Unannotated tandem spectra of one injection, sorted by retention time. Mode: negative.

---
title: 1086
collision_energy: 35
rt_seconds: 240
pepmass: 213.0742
Mz: [213.0779, 64.9690, 149.1155, 63.9612, 147.0998, 142.0041, 141.0005, 93.0527, 92.0493, 136.0428, 157.0151, 137.0461, 156.0115, 148.1123, 65.9684]
height: [1000, 194, 117, 95, 69, 45, 32, 32, 29, 25, 21, 17, 16, 15, 12]

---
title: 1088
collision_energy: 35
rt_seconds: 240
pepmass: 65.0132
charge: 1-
Mz: [65.0133, 64.0055, 64.9690]
height: [1000, 25, 14]

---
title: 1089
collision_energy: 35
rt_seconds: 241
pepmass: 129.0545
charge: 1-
Mz: [85.0645, 129.0543, 111.0438, 83.0486, 85.0282, 107.0884, 121.0186, 69.0762, 56.9222, 112.9614]
height: [1000, 967, 962, 824, 753, 702, 696, 640, 617, 577]

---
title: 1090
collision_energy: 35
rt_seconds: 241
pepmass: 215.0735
Mz: [215.0736, 66.9648, 149.1155, 85.0282, 65.9570, 147.0998, 144.0081, 143.9998, 142.9964, 93.0527, 159.0106, 92.0494, 139.0419, 138.0384, 113.0231, 112.0153, 65.9654, 158.0072, 171.0194]
height: [1000, 209, 126, 108, 101, 87, 47, 45, 41, 33, 27, 27, 19, 19, 17, 16, 13, 13, 9]

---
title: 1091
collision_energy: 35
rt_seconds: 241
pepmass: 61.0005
Mz: [60.9919]
height: [1000]

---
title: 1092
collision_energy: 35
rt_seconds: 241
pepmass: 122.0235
Mz: [122.0235, 56.9945, 80.1070, 67.0007, 69.9729]
height: [1000, 186, 163, 150, 143]

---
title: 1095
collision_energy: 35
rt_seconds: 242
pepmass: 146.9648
Mz: [61.9871, 119.0237]
height: [1000, 48]

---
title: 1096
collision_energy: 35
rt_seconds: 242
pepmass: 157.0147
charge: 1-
Mz: [157.0151, 93.0526, 90.9700, 92.0493, 130.0399, 79.9799, 74.9926, 78.9721, 116.9274, 65.0133, 115.0291, 134.9720]
height: [1000, 608, 223, 169, 101, 60, 50, 44, 43, 34, 32, 27]

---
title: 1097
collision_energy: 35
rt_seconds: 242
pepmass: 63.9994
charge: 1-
Mz: [63.9994, 57.4727, 61.4755]
height: [1000, 26, 25]

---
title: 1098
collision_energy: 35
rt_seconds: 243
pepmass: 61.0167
Mz: [60.9918]
height: [1000]

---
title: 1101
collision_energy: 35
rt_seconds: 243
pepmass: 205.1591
Mz: [205.1592, 56.9946, 166.0534, 189.1277, 59.9840]
height: [1000, 48, 36, 10, 9]

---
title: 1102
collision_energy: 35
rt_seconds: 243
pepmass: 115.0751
Mz: [115.0752, 71.0490, 97.9301, 71.0124, 73.0394, 97.0281, 87.0705, 55.0291, 61.9239]
height: [1000, 380, 259, 94, 78, 69, 46, 39, 37]

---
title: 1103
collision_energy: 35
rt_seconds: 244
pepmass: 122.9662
Mz: [81.0446, 56.9945, 82.0286, 64.0179, 60.9919, 59.9841, 58.0285, 75.8867, 63.9866, 79.0290, 104.9604, 65.0132, 82.9527, 63.9731]
height: [1000, 516, 382, 173, 156, 143, 121, 117, 114, 103, 103, 102, 98, 91]

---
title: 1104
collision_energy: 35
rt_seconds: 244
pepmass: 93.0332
Mz: [93.0333, 73.0103, 65.0133, 74.9895, 65.9972, 65.0383, 66.0338, 66.0166, 64.0294]
height: [1000, 45, 41, 23, 21, 15, 12, 9, 6]

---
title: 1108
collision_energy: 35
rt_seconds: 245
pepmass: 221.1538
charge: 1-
Mz: [221.1543, 207.1388, 164.0833, 73.0395, 56.9946, 121.0284, 127.1471, 63.9060, 172.1708, 168.0008, 78.9849, 61.0723]
height: [1000, 16, 16, 11, 8, 8, 7, 5, 5, 5, 5, 5]

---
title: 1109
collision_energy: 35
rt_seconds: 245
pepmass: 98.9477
Mz: [98.9478, 82.9529]
height: [1000, 20]

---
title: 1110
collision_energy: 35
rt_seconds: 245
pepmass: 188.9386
Mz: [188.9386, 56.9946, 59.9841, 82.9529, 162.9591, 147.0666, 106.0398, 65.0132]
height: [1000, 930, 164, 119, 54, 52, 50, 41]

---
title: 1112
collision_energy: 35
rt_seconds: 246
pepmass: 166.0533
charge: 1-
Mz: [166.0534, 79.9561, 80.9639]
height: [1000, 469, 39]

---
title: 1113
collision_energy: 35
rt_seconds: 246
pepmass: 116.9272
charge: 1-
Mz: [116.9273, 99.9246]
height: [1000, 197]

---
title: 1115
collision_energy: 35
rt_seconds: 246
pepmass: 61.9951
Mz: [61.9871, 61.9952, 60.9919]
height: [1000, 399, 7]

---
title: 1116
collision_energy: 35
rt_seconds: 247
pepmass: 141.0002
Mz: [74.9926, 63.9612, 141.0006, 93.0332, 108.1233, 73.9474]
height: [1000, 257, 208, 50, 48, 47]

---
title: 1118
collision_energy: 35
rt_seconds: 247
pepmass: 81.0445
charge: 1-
Mz: [81.0446, 65.0133, 64.0181]
height: [1000, 190, 55]

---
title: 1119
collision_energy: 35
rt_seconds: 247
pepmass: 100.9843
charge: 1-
Mz: [56.9946, 74.9926, 60.9920, 58.0286, 84.9498]
height: [1000, 391, 325, 290, 183]

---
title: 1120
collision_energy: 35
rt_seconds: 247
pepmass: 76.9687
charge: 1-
Mz: [76.9688, 59.9840, 59.9661]
height: [1000, 49, 32]

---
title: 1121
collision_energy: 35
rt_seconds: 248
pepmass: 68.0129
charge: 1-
Mz: [68.0129, 50.0024, 65.9973, 56.8628, 58.7803, 57.2731, 56.2204, 57.0423]
height: [1000, 352, 33, 17, 17, 16, 16, 15]

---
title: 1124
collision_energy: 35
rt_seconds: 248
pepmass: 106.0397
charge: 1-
Mz: [106.0398, 65.0133, 64.0180, 59.9953, 79.0288]
height: [1000, 144, 103, 15, 7]

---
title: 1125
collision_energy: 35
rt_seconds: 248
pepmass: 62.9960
Mz: [62.9961]
height: [1000]

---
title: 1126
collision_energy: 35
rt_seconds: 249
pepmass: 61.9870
Mz: [61.9871, 61.9952, 60.9919]
height: [1000, 377, 5]

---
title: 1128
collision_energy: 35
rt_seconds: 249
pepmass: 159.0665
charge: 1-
Mz: [78.9176, 159.0665, 97.0283, 118.9409, 132.0556, 65.0133, 106.0397, 93.0526, 115.0753, 59.0127, 91.0290, 115.0388, 74.9925, 61.9871, 113.0960, 118.0400, 136.9517, 119.0476, 85.0285, 93.0085, 55.0100, 86.9932, 121.0377]
height: [1000, 537, 534, 514, 340, 265, 236, 163, 113, 109, 94, 92, 76, 69, 68, 67, 62, 61, 49, 45, 45, 44, 40]

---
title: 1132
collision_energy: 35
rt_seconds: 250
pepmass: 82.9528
Mz: [82.9529, 66.9580]
height: [1000, 53]

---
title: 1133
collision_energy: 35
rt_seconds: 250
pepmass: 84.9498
Mz: [84.9499, 68.9550]
height: [1000, 51]

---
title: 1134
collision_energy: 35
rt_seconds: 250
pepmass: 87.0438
Mz: [87.0439, 59.0251, 64.0439]
height: [1000, 25, 22]

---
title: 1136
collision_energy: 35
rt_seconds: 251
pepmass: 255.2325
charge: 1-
Mz: [255.2328]
height: [1000]

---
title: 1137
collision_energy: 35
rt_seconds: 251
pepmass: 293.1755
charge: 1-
Mz: [221.1543, 236.1051, 220.1464, 293.1771, 218.2766, 192.1149, 71.0126]
height: [1000, 763, 447, 223, 72, 64, 47]

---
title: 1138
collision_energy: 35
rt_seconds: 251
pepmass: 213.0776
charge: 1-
Mz: [213.0780, 64.9690, 149.1155, 63.9612, 147.0999, 142.0040, 141.0006, 93.0527, 92.0493, 136.0427, 157.0152, 156.0115, 65.9684, 148.1123, 137.0461, 146.0963, 66.9648]
height: [1000, 214, 124, 97, 79, 54, 42, 36, 28, 27, 24, 17, 16, 16, 16, 11, 9]

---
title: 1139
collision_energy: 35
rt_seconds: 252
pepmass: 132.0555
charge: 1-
Mz: [91.0289, 132.0556, 67.0289, 105.0445, 81.0446, 65.0133, 93.0001, 77.0133, 64.0179]
height: [1000, 784, 527, 336, 225, 134, 121, 76, 55]

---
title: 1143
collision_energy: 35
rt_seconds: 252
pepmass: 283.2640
Mz: [283.2640, 218.2183]
height: [1000, 5]

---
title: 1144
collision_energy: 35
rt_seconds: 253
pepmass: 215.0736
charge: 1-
Mz: [215.0735, 66.9648, 149.1154, 65.9570, 147.0998, 144.0080, 85.0282, 143.9997, 93.0527, 142.9964, 92.0493, 138.0383, 159.0106, 139.0420, 158.0074, 172.0030, 171.0188]
height: [1000, 238, 136, 127, 84, 57, 56, 55, 45, 42, 28, 24, 19, 18, 17, 11, 10]

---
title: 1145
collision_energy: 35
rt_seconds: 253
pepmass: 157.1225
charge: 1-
Mz: [93.0527, 157.1224, 92.0493, 90.9701, 130.0400, 79.9799, 78.9722, 74.9927, 116.9275, 134.9724, 115.0291, 65.0133]
height: [1000, 767, 453, 414, 179, 99, 92, 75, 60, 52, 45, 44]

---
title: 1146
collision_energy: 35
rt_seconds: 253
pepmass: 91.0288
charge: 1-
Mz: [91.0289, 74.9895, 50.0024, 75.9609, 64.0181, 59.9660, 59.0126, 65.0133, 59.0538]
height: [1000, 422, 195, 69, 61, 45, 35, 22, 19]

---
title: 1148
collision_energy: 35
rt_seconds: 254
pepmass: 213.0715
Mz: [64.9690, 149.1155, 63.9612, 147.0999, 142.0041, 141.0006, 93.0527, 92.0493, 136.0427, 157.0153, 137.0463, 148.1122, 65.9684, 156.0115, 146.0965, 66.9648]
height: [1000, 601, 518, 356, 225, 167, 161, 155, 121, 114, 80, 68, 66, 65, 59, 48]

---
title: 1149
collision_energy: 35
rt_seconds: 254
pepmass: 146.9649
Mz: [61.9871]
height: [1000]

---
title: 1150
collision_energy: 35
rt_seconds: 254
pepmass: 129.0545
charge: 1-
Mz: [83.0488, 129.0544, 111.0440, 111.9113]
height: [1000, 870, 583, 456]

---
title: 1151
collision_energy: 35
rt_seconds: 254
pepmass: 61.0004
Mz: [60.9918]
height: [1000]

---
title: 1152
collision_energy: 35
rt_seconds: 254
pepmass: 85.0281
Mz: [68.9550, 85.0282]
height: [1000, 784]

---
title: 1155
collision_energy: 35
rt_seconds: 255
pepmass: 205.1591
Mz: [205.1592, 56.9945, 166.0535, 59.9841, 189.1277]
height: [1000, 52, 42, 14, 8]

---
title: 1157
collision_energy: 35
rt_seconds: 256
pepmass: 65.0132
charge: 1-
Mz: [65.0133, 64.0055, 64.9691]
height: [1000, 15, 12]

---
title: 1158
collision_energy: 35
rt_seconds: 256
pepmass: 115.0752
Mz: [115.0752, 71.0490, 97.9301, 97.0279, 71.0124, 73.0393, 74.9925, 75.9131, 64.0075]
height: [1000, 865, 350, 161, 99, 73, 59, 44, 42]

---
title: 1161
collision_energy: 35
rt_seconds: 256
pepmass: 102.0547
Mz: [102.0548, 73.0282, 61.9871, 75.9398, 63.9866, 91.0644, 72.0890]
height: [1000, 752, 394, 51, 51, 51, 43]

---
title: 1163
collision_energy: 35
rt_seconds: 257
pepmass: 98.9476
Mz: [98.9478, 82.9529, 94.1108]
height: [1000, 15, 7]

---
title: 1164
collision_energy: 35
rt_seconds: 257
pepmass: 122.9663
Mz: [81.0446, 56.9946, 82.0286, 59.9841, 58.0285, 64.0678]
height: [1000, 634, 395, 271, 215, 172]

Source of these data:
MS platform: Q Exactive
Dose: 90 nM
Method: HILIC negative mode DDA
Setting: Puget Sound seawater, 8 m depth, summer
Treatment: 13C7,15N-labelled homarine
Time: 0 hours
Latitude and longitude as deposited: 48.15 N, 123.01 W
Material: marine particulate matter on filter
Project: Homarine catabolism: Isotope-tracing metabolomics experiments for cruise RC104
